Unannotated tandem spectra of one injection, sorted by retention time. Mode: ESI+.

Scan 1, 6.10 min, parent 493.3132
strong (>30%): 208.8641 209.1077 219.1073 220.0975 248.0862 284.1056 285.1237 291.9494 294.2166 331.2221 332.8129 417.0156 449.1416
medium (5-30%): 234.0381 267.1128

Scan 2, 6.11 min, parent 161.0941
strong (>30%): 161.0916

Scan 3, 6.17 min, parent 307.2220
strong (>30%): 247.1408 265.2057 275.1546

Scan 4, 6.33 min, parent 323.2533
strong (>30%): 323.2534
medium (5-30%): 199.1676 205.0858 265.0280 299.0596 303.0537 303.2132

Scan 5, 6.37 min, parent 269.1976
strong (>30%): 164.9202 170.0849 213.1395 233.0212
medium (5-30%): 191.1809 211.1130 239.1380

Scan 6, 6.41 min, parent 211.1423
strong (>30%): 211.1408
weak (<5%): 98.0642 132.9819 149.0548 155.1478 169.0675

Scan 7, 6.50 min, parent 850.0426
strong (>30%): 807.9917
medium (5-30%): 254.9772 299.9329 314.8568 317.9424 320.8896 322.2223 347.0219 431.9514 460.9701 469.8566 489.1341 583.8767 584.9741 655.9651 675.9055 675.9845 807.8807 807.9298 809.0081 810.0513 850.0540

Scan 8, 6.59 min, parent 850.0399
strong (>30%): 807.9980 809.0063 850.0446
medium (5-30%): 247.9337 256.9424 259.0912 266.9304 295.0789 319.9281 320.9005 321.9053 330.9394 400.1082 450.9799 460.7018 469.9433 524.8438 581.9787 594.5889 656.0054 694.0128 810.0102

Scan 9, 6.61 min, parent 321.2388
strong (>30%): 321.2347
medium (5-30%): 149.0533 183.0817 303.3099

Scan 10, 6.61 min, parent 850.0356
strong (>30%): 808.0098
medium (5-30%): 175.9874 315.9344 319.8924 328.8563 355.1661 385.0329 388.7101 421.9731 431.9464 432.9514 436.9345 449.9428 562.2192 564.9712 584.9941 590.5372 675.9578 676.9972 807.8864 808.9847 850.0385

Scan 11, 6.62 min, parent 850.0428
strong (>30%): 808.0002 809.0012
medium (5-30%): 130.0616 175.9912 236.9534 240.8434 243.9342 248.9170 278.8669 327.9774 348.9528 441.0053 456.9088 457.9115 491.0540 495.9650 523.9526 627.9932 645.3528 655.9976 672.8791 675.9810

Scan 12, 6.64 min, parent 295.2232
strong (>30%): 165.1205 295.2248
medium (5-30%): 128.0738 193.1198 206.1160 250.0656 257.1004 293.1317 293.1971
weak (<5%): 270.0482

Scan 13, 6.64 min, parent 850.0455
strong (>30%): 808.0054
medium (5-30%): 123.1164 265.1253 299.9340 334.3014 348.9872 472.9436 477.9433 507.2468 547.9433 563.9918 651.1004 675.9880 676.0224 693.9692 793.1854 808.7250 808.9832 809.9828 828.6729 828.9873 850.0369

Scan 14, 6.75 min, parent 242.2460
strong (>30%): 242.2475
medium (5-30%): 205.1856 223.1767 225.0983 225.2100

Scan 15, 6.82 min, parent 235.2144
strong (>30%): 125.0632 149.1402 170.9639 217.1065

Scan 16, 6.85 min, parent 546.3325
strong (>30%): 263.0470 319.1099 375.1738 431.2342 487.2943
medium (5-30%): 264.0479 319.0638 320.1221 375.1198 376.1681 393.1912 426.2870 431.1947 432.2350 449.2299 487.2091 488.3110 489.3075
weak (<5%): 318.1567 377.1660 432.1918 509.2885

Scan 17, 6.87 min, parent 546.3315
strong (>30%): 263.0443 319.1047 375.1682 487.2980 488.3058
medium (5-30%): 177.0490 245.0372 263.0045 264.0471 320.1178 375.0928 376.1722 377.1781 431.2322 432.2387 505.3060 543.2598
weak (<5%): 317.2102 343.2374 431.1039 508.7045 527.2937

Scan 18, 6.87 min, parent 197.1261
strong (>30%): 197.1251
medium (5-30%): 122.1048 169.1316
weak (<5%): 110.0973

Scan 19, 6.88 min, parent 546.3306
strong (>30%): 263.0417 319.1075 375.1683 487.2926 488.2988
medium (5-30%): 264.0525 319.0719 320.0967 320.1188 376.1860 431.2353 431.7242 487.1794
weak (<5%): 265.0521 337.0981 428.2940 431.1768 441.9323 489.2860 489.3175 491.3281 509.2885

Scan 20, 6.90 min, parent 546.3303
strong (>30%): 319.1012 375.1713 487.2944 488.2977
medium (5-30%): 181.0227 234.1434 263.0499 264.0508 265.9886 296.9041 320.0993 323.1350 335.0128 431.2339 487.2364 505.1253 509.2738
weak (<5%): 305.2457 321.1149 376.1524 378.1573 432.2291

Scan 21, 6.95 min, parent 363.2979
strong (>30%): 345.2835 363.3011
medium (5-30%): 205.1610 317.2816 318.2978 322.2537 346.3062 347.3065 349.2769

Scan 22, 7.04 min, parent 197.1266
strong (>30%): 197.1253
medium (5-30%): 80.9480 99.0319 169.1266
weak (<5%): 172.9778

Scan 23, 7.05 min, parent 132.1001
strong (>30%): 86.0965 132.0998

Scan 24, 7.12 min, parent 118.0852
strong (>30%): 94.9435

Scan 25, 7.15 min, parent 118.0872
strong (>30%): 118.0873
medium (5-30%): 117.9444 117.9677 118.0444

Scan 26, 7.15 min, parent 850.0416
strong (>30%): 808.0025
medium (5-30%): 126.0888 188.8918 226.8395 245.9068 246.9191 258.9550 272.9351 297.9395 307.9891 309.9756 324.8789 440.1001 460.9825 511.2964 572.0173 606.0062 675.9886 753.2039 805.5359 809.0052 809.9661

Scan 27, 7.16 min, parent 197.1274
strong (>30%): 197.1250
medium (5-30%): 127.0518 142.0872 169.1361 180.0963
weak (<5%): 179.0544

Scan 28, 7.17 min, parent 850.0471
strong (>30%): 807.9919
medium (5-30%): 155.0809 227.9177 233.1181 248.9222 256.9294 271.9344 292.9167 299.9215 320.9213 436.9326 439.9869 451.9562 563.9678 584.0195 635.9869 655.9808 675.8597 675.9956 809.0138 810.0056 831.3517

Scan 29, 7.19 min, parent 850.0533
strong (>30%): 808.0021
medium (5-30%): 192.9458 236.9481 245.9463 246.9129 248.9177 282.9232 339.9084 341.1115 353.2731 356.2436 370.9850 431.9491 451.9359 523.9529 543.9293 563.9540 675.9828 676.9882 807.9309 809.0200 810.0369

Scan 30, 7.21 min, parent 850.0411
strong (>30%): 807.9918
medium (5-30%): 129.0741 175.9899 223.0499 299.9292 313.2815 347.1903 353.2570 364.1947 387.1895 389.9685 401.2216 452.9496 534.1794 563.9781 564.9597 655.9545 675.9921 677.9641 695.9750 808.9421 809.0104

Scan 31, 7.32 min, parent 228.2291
strong (>30%): 228.2268
medium (5-30%): 99.1001 135.1035 181.0780 191.1364 209.1887

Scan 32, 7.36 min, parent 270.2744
strong (>30%): 270.2775
medium (5-30%): 169.1588 184.9995 225.2262 229.0320 235.2343 252.2064 252.9961

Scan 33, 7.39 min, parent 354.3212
strong (>30%): 319.3015 331.3001 336.3216 354.3262
medium (5-30%): 95.0843 99.0528 122.0948 130.0699 137.0925 211.1671 212.1987 225.0797 228.1902 236.1930 238.2212 259.1637 289.2396 308.2731 313.2934 317.0123 332.3218 335.2869

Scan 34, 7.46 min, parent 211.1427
strong (>30%): 161.1441 184.1577
medium (5-30%): 183.1441

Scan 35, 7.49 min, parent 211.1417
strong (>30%): 211.1407
medium (5-30%): 126.0793
weak (<5%): 138.1286

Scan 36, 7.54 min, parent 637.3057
strong (>30%): 581.2422 637.3006
medium (5-30%): 205.0430 208.8859 216.8418 245.0048 260.9898 293.1577 337.0080 338.0285 367.2411 367.9911 368.2859 381.2216 393.0504 394.0925 427.0557 469.1294 525.1476 634.0108 635.1423 635.4824

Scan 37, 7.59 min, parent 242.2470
strong (>30%): 110.1007 181.9016 224.2227
medium (5-30%): 197.1170

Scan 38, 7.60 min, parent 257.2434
strong (>30%): 82.9466 83.0861 101.0580 149.1297 191.1738 197.1263 198.8450 200.8458 213.1880 222.8725 244.1127

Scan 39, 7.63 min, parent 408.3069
strong (>30%): 159.0809 171.0051 221.1777 222.1792 241.0729 266.2639 279.1656 361.2251 373.1804 393.3375 406.3260
medium (5-30%): 192.1389 199.1293 264.1574 333.1734

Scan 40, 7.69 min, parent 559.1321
strong (>30%): 559.1345
medium (5-30%): 208.0105 223.0625 224.0585 225.0395 225.0620 227.0450 252.9726 272.9833 285.0342 286.0100 301.0561 301.2154 325.1602 342.9979 344.7605 356.0641 357.0601 372.0954 373.0789 374.0856 379.2782

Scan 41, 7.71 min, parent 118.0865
strong (>30%): 118.0837
medium (5-30%): 117.9628

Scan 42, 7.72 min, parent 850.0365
strong (>30%): 808.0088 850.0454
medium (5-30%): 166.9509 227.9198 245.9292 247.0033 247.8447 248.9027 256.9561 289.9492 319.9417 324.9812 350.9692 411.9821 440.9390 493.1726 675.9682 677.9804 807.6073 807.9315 809.0064 810.0237

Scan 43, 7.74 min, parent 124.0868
strong (>30%): 124.0869
medium (5-30%): 116.9761

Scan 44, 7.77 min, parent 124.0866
strong (>30%): 124.0871
medium (5-30%): 107.0563

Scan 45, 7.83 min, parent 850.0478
strong (>30%): 563.9764 675.9792 807.9908
medium (5-30%): 226.9030 228.9084 228.9509 233.8915 247.9378 248.9139 277.9558 299.9440 319.1533 328.9749 341.1790 391.9481 431.9408 493.3711 543.9409 563.9252 656.9452 791.0389 810.0331

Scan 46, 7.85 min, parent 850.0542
strong (>30%): 227.9229 807.9945 808.9933
medium (5-30%): 80.9486 237.9533 246.9051 249.9084 257.9688 298.8999 341.3047 347.1041 381.2952 383.9339 489.0388 493.3882 543.9722 564.9587 583.9697 655.9578 675.9713 807.9422 850.0641

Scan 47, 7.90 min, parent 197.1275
strong (>30%): 197.1247
medium (5-30%): 100.0744 136.1131 139.9395 195.0625

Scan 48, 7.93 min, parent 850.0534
strong (>30%): 808.0117
medium (5-30%): 226.9135 245.9418 339.9476 344.7905 344.9258 359.9363 411.9402 444.9659 451.8935 543.8470 543.9557 655.9615 675.7969 675.9838 676.0288 723.0066 807.8694 808.9774 809.0209 818.4260 848.3992

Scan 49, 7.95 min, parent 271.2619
strong (>30%): 115.0582 135.1192 190.0070 201.1818 271.2586
medium (5-30%): 89.0612 131.1072 158.9758 192.1784 193.1479

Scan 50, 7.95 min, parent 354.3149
strong (>30%): 313.2919 331.3047 332.3030 354.3181
medium (5-30%): 147.0844 175.1268 293.2647 313.2463 314.2899 332.2574

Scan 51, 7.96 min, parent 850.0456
strong (>30%): 808.0071 850.0378
medium (5-30%): 210.9213 226.9997 245.9335 247.9243 297.9338 300.0672 328.9485 339.9227 357.9574 429.9421 483.0109 491.9949 496.9238 543.9493 563.9558 675.9424 675.9856 680.2079 808.9440 808.9970

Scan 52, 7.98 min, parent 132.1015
strong (>30%): 132.1010
medium (5-30%): 86.0988

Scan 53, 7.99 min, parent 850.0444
strong (>30%): 807.9985 809.0163 850.0528
medium (5-30%): 237.1186 242.8322 245.9371 285.8082 286.8370 299.9239 302.9866 305.2287 318.9260 411.9231 431.4742 451.9424 481.9611 583.9275 583.9689 607.5474 675.9988 693.9663 763.0825

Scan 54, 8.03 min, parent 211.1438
strong (>30%): 211.1401
medium (5-30%): 166.1181 168.1349 192.9116 195.0504
weak (<5%): 165.0288 194.1259

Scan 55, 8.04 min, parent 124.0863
strong (>30%): 124.0848
medium (5-30%): 123.0351 123.0910 124.0350 124.0546

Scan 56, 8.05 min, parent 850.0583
strong (>30%): 808.0129
medium (5-30%): 299.9298 304.9081 320.9117 338.9265 348.9495 428.8368 431.9520 433.1407 434.7301 442.0113 520.6531 561.9729 563.9155 563.9622 593.9010 675.9807 676.9430 695.9983 739.3405 809.0105 810.0083

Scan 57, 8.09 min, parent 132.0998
strong (>30%): 132.1009
medium (5-30%): 85.0320 86.0968 121.9620

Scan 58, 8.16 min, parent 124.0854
strong (>30%): 124.0865
medium (5-30%): 94.9284

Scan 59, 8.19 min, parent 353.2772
strong (>30%): 124.0841 211.0428 268.9843 331.2977 351.2515
medium (5-30%): 314.1917

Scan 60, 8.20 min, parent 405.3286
strong (>30%): 405.3278
weak (<5%): 133.0588 137.0585 195.1059 330.1709 358.0753 363.2445 369.3019 403.1556 403.1933

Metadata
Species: Staphylococcus pasteuri
Instrument: maXis
Extract: methanol
Medium: Tryptic Soy Broth
Setting: healthy human skin isolate
Material: bacterial culture supernatant extract
Title: Staphylococcus healthy skin isolates
MassIVE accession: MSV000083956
